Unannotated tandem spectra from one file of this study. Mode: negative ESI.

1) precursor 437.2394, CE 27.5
305.197 100
437.239 96
101.023 74
71.013 68
59.013 39
85.028 38
73.028 37
161.045 23
113.023 23
83.013 17

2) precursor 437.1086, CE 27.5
437.109 100
169.013 48
125.023 38
123.044 31
313.056 17
123.008 15
151.003 9
107.013 6
139.003 4
168.006 4

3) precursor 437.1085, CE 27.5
437.109 100
153.018 63
293.124 43
124.016 42
109.028 42
125.023 40
59.013 24
131.070 22
71.012 20
297.063 19

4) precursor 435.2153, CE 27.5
59.012 100
435.212 67
71.013 46
101.023 32
145.029 31
341.067 28
85.028 26
113.023 22
99.008 19
217.014 18

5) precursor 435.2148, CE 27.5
89.023 100
59.012 89
71.012 71
149.045 55
101.023 41
99.008 32
73.028 21
131.034 19
435.220 18
113.023 15

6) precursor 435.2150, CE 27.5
435.215 100
59.012 88
103.003 50
71.013 46
146.993 29
341.066 28
72.992 25
85.028 21
101.023 20
83.013 17

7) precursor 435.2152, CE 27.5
341.066 100
59.012 90
189.018 56
103.002 54
435.213 43
72.992 32
217.014 32
177.018 24
101.023 21
145.028 20

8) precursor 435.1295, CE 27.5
435.129 100
169.013 27
125.023 23
123.008 22
151.003 15
59.013 11
211.024 7
139.003 6
71.012 6
107.013 5

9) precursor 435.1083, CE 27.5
289.072 100
145.029 85
165.018 42
137.023 33
117.033 32
109.028 28
125.023 27
341.066 26
119.049 23
245.082 18

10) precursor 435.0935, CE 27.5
435.089 100
121.028 89
72.992 77
107.049 67
169.013 57
125.023 55
161.023 51
165.055 48
121.065 41
93.033 39

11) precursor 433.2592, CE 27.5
145.029 100
433.259 37
119.049 26
163.039 20
117.033 16
287.223 8
146.032 4

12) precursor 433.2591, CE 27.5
145.028 100
433.259 37
119.049 26
163.039 18
117.033 17
287.223 8
146.032 4

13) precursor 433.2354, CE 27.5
152.995 100
78.958 68
433.236 11
96.968 6
171.005 3

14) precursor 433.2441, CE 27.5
59.013 100
373.223 25
152.034 16
71.013 11
300.027 9
101.023 9
161.045 8
89.023 8
271.025 4
113.023 4

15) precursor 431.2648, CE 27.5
145.029 100
59.013 65
285.040 50
255.030 32
119.049 30
284.032 29
313.239 23
271.227 19
117.033 19
163.039 17

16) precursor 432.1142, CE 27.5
138.019 100
108.020 11

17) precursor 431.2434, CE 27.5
145.028 100
152.995 41
119.049 27
431.244 25
78.958 21
163.039 18
117.033 15
285.207 8
285.040 4
146.032 4

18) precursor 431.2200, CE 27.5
152.995 100
78.958 70
431.220 11
96.968 5
285.040 3

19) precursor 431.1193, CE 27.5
125.023 100
57.033 75
99.044 49
138.019 31
59.012 19
97.028 17
101.023 16
71.012 10
161.044 6
431.113 5

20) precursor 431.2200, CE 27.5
152.995 100
78.958 54
96.968 6
431.220 5
171.006 4

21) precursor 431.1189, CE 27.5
137.023 100
93.033 42
59.013 6
89.023 4
103.002 4
138.027 4

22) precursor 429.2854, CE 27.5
59.012 100
295.228 12
69.970 4

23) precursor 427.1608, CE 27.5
59.012 100
121.028 41

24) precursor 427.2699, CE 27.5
59.013 100
293.213 12
91.039 3

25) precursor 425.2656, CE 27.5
230.139 100
130.086 15
71.049 11
186.150 6
231.143 5

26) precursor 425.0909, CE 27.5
215.001 100
135.044 36
425.091 24
79.956 12
377.034 5
216.005 5
80.964 4

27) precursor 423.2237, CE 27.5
291.181 100
423.223 92
101.023 63
71.012 60
59.012 33
73.028 32
85.028 31
161.045 23
113.023 23
83.012 14

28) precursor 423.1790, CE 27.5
423.180 100
103.002 25
72.992 17
59.012 16
406.114 10
349.926 8
337.714 8
191.034 7
123.044 7

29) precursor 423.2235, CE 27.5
291.181 100
423.224 86
101.023 73
71.012 66
59.012 44
107.049 41
73.028 37
85.028 36
113.023 26
161.045 23

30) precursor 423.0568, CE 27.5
125.023 100
423.056 92
141.018 91
333.061 33
166.998 22
405.046 20
72.992 14
347.041 13
123.008 12
207.029 10

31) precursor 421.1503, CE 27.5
107.049 100
421.150 89
165.055 54
72.992 39
93.033 23
135.044 19
149.060 14
221.082 14
193.050 11
59.013 7

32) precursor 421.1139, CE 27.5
165.055 100
421.114 84
107.049 72
72.992 69
135.044 46
255.051 34
93.033 26
193.050 21
179.034 16
119.049 13

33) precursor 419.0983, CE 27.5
108.020 100
419.098 53
152.011 52
135.044 19
153.018 18
121.028 15
109.029 13
389.161 12
257.082 7
59.012 4

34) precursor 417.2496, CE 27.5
71.013 100
101.023 69
59.012 65
161.045 56
417.249 48
113.023 46
89.023 42
85.028 38
73.028 26
119.034 18

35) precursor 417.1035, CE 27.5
103.002 100
181.050 51
59.012 50
72.992 42
166.026 36
71.013 27
123.044 22
233.081 22
137.023 21
161.045 19

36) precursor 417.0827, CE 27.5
161.023 100
417.082 29
133.028 27
255.051 14
165.055 11
72.992 7
327.087 7
59.012 5
162.027 5
179.034 4

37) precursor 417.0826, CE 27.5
161.023 100
417.082 42
59.012 31
133.028 30
255.051 19
165.055 18
72.992 18
71.012 16
145.029 13
89.023 13

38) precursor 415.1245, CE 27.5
415.124 100
169.013 18
125.023 17
123.008 14
151.003 9
71.012 5
139.003 5
107.013 5
59.013 4
140.010 4

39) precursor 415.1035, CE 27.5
149.060 100
193.050 45
59.013 35
71.012 29
134.036 20
89.023 20
145.029 19
101.023 19
177.055 14
113.023 10

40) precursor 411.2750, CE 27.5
59.012 100
78.958 6
152.995 5

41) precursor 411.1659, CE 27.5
161.133 100
205.123 86
187.112 60
249.113 56
59.012 55
71.013 39
89.023 36
113.023 23
229.122 22
101.023 17

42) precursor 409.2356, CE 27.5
152.995 100
78.958 69
409.236 13
96.968 5

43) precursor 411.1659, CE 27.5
161.133 100
205.123 90
59.012 70
187.112 60
249.113 50
71.013 43
89.023 37
229.123 31
113.023 27
101.023 20

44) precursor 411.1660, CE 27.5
205.123 100
161.133 87
249.113 66
59.013 51
187.112 50
71.013 34
89.023 33
229.123 22
113.023 20
101.023 16

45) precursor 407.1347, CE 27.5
107.049 100
407.134 87
165.055 65
93.033 62
72.992 57
193.050 20
135.044 18
149.060 12
59.012 11
331.118 10

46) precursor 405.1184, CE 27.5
135.008 100
153.018 90
91.018 42
109.028 29
59.012 13
297.061 13
243.066 12
107.049 8
405.118 7
145.029 6

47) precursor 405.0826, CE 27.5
133.013 100
103.002 75
115.003 46
59.012 42
71.012 41
289.072 38
125.023 34
72.992 34
146.992 31
109.028 19

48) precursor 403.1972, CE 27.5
403.197 100
59.013 25
223.133 16
71.013 15
89.023 10
101.023 9
113.023 5
85.028 4
119.034 4
179.143 3

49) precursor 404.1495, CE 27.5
306.076 100
143.045 71
128.034 54
272.089 36
254.078 24
160.006 21
99.055 18
74.023 17
288.066 14
179.045 13

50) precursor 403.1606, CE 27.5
403.161 100
59.013 78
71.012 26
101.023 18
169.013 17
123.008 15
125.023 13
85.028 12
89.023 11
151.003 11

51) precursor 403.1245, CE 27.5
403.124 100
169.013 25
123.008 18
125.023 18
151.003 15
59.012 9
71.013 8
101.023 7
223.133 6
168.005 5

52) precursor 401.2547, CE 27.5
71.013 100
59.013 82
101.023 78
401.254 74
89.023 50
161.045 46
145.029 45
113.023 44
85.028 38
119.034 23

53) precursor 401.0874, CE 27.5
165.055 100
119.049 54
163.039 41
255.051 32
193.050 14
93.033 13
107.049 13
72.992 9
149.060 9
103.003 6

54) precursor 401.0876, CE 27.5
165.055 100
163.039 81
119.049 60
93.033 15
107.049 12
193.050 12
149.060 9
58.005 9
147.044 6
166.058 5

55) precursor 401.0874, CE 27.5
145.028 100
401.087 30
117.033 18
72.992 15
165.055 5
255.051 5
146.032 4
179.034 3

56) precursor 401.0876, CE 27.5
165.055 100
163.039 79
119.049 62
107.049 14
93.033 13
149.060 13
193.050 11
58.005 9
147.044 6
166.058 5

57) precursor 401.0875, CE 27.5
145.028 100
401.087 22
117.033 17
72.992 15
146.032 4
255.051 4
311.092 3

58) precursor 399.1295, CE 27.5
251.113 100
71.012 42
101.023 41
59.012 30
161.045 30
85.028 21
113.023 17
89.023 16
239.128 15
73.028 13

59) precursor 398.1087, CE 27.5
93.033 100
398.109 92
72.992 58
112.039 26
165.055 24
103.002 20
86.023 18
193.050 18
100.039 13
128.034 11

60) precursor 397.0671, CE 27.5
179.034 100
137.023 73
109.028 27
161.023 21
151.003 20
397.067 19
178.999 15
317.029 12
379.057 11
357.047 10

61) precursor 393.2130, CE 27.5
59.012 100
89.023 9
71.012 6
119.034 4
101.023 3

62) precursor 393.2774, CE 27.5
249.823 100
238.277 96
358.110 94
369.771 93
345.104 92
204.130 84
286.009 83
221.748 82

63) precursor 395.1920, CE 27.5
249.134 100
101.023 44
71.012 32
395.192 28
59.012 27
85.028 19
161.045 17
73.028 16
83.013 14
113.023 14

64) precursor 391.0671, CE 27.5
391.067 100
301.072 50
165.055 42
107.049 32
93.033 32
72.992 31
135.044 25
181.050 25
135.008 19
109.028 17

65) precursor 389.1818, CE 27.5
59.013 100
167.107 40

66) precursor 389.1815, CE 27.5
389.181 100
59.013 65
71.013 11
101.023 8
85.028 5
113.023 5
89.023 3
73.028 3

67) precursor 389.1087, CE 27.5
389.109 100
169.013 25
125.023 23
123.008 22
151.003 16
71.012 7
139.002 6
59.013 6
168.005 6
140.010 5

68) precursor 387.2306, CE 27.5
59.012 100
101.023 55
89.023 51
71.013 47
141.015 24
113.023 23
225.149 20
85.028 17
380.758 16
168.061 14

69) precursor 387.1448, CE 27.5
289.072 100
387.145 44
109.028 32
245.081 26
123.044 21
203.071 20
125.023 20
205.050 15
343.118 14
151.039 12

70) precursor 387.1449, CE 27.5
289.072 100
387.144 47
109.028 31
245.082 22
123.044 19
125.023 18
203.071 18
205.050 13
343.119 13
151.039 11

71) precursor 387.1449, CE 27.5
289.072 100
387.145 44
109.028 30
245.082 23
123.044 20
203.071 18
125.023 18
343.118 14
205.050 13
151.039 12

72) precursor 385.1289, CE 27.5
137.023 100
165.018 79
367.118 77
125.023 71
167.034 41
385.129 41
175.075 41
229.087 36
164.011 31
323.128 29

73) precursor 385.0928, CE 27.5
165.055 100
93.033 13
147.044 12
193.050 12
137.023 11
107.049 10
149.060 9
58.005 7
119.049 5
166.058 5

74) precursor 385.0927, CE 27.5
149.060 100
165.055 92
119.049 40
163.039 31
239.056 24
137.023 24
147.044 21
193.050 15
93.033 14
177.055 12

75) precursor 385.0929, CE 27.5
149.060 100
163.039 62
119.049 48
177.055 12
91.054 8
131.049 8
137.023 8
133.065 7
125.023 7
165.018 4

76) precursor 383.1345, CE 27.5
221.081 100
71.049 33
69.033 16
121.028 15
177.091 9
222.085 7
134.036 5
149.096 5
59.013 4

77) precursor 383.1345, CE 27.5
221.081 100
71.049 33
69.033 16
121.028 15
177.091 9
222.085 7
134.036 5
149.096 5
59.013 4

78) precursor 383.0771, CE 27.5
121.028 100
383.077 23
313.072 20
339.087 16
295.061 12
311.092 12
191.034 8
225.055 7
59.013 7
122.032 4

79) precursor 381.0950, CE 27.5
299.092 100
119.049 43
179.034 36
135.044 21
79.018 14
300.095 9
217.002 9
93.033 8
59.012 6
111.044 5

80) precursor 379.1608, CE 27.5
89.023 100
59.012 79
71.012 63
149.045 42
101.023 41
379.161 31
99.007 22
113.023 19
119.034 18
73.028 17

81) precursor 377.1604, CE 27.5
149.023 100
329.139 74
314.116 31
165.055 26
150.031 26
164.047 20
195.066 10
330.143 10
121.028 9
167.070 5

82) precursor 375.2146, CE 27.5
293.212 100
278.113 80
59.012 41
95.049 38
217.002 25
315.194 18
338.122 12
246.123 12
294.215 11
195.138 9

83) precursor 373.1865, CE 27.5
59.012 100
89.023 6
71.012 5
101.023 5
119.034 3
113.023 3

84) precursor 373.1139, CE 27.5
373.113 100
169.013 15
123.008 14
125.023 13
151.003 11
139.003 5
168.005 5
140.011 5
71.012 4
101.023 4

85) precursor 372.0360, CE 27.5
151.003 100
372.031 96
178.998 88
139.003 83
194.993 62
327.016 59
332.017 57
166.998 49
137.023 43
271.025 41

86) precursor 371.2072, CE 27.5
71.012 100
101.023 82
59.012 54
85.028 48
161.045 47
113.023 45
371.207 39
73.028 32
89.023 23
83.013 15

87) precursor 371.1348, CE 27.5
59.012 100
371.134 62
71.012 37
89.023 35
101.023 26
119.034 17
113.023 15
85.028 9
72.992 4
87.008 4

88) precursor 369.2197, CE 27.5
78.958 100
96.968 34
369.220 12

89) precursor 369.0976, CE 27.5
149.060 100
177.055 12
147.044 10
131.049 9
133.065 8
150.063 4
91.054 4
193.049 3

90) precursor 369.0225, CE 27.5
271.046 100
123.044 36
109.028 31
72.992 23
181.050 23
191.034 7
151.039 6
195.029 6
272.050 6
253.035 6

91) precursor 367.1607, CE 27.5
235.118 100
367.160 76
101.023 54
71.012 49
73.028 30
59.012 28
85.028 26
161.045 23
113.023 19
99.008 12

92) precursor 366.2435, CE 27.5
366.244 100
148.076 48
146.060 4
59.012 3
149.079 2
132.044 2
104.049 1

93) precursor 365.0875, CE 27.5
103.002 100
365.087 74
137.023 41
179.034 38
72.992 35
233.081 29
205.086 28
277.108 28
203.071 19
176.047 17

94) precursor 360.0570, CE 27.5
103.002 100
360.056 22
342.044 21
59.012 21
109.028 21
111.921 18
153.020 17
136.856 17
67.084 15

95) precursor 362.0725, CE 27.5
103.003 100
72.992 48
362.072 47
344.063 45
59.012 32
87.008 28
109.028 26
137.024 18
125.023 17
135.043 17

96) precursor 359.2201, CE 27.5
277.217 100
59.012 26
359.220 14
278.220 8

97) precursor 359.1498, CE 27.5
223.097 100
180.078 60
135.044 28
179.070 24
107.049 20
208.074 15
149.060 12
359.149 9
150.031 8
195.102 6

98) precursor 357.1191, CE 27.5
177.055 100
162.031 73
59.012 35
71.013 20
89.023 19
101.023 14
177.020 9
195.065 8
119.034 7
113.023 7

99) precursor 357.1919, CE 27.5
59.012 100
121.028 26
70.935 5
71.013 4
223.134 4
313.071 3

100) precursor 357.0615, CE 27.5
121.028 100
357.061 32
313.072 9
181.065 7
225.055 6
122.032 4

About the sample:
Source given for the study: Cheniella glauca
Acquired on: Q Exactive
Data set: Reference metabolome of Cheniella glauca, several tissues, redundant spectra removed
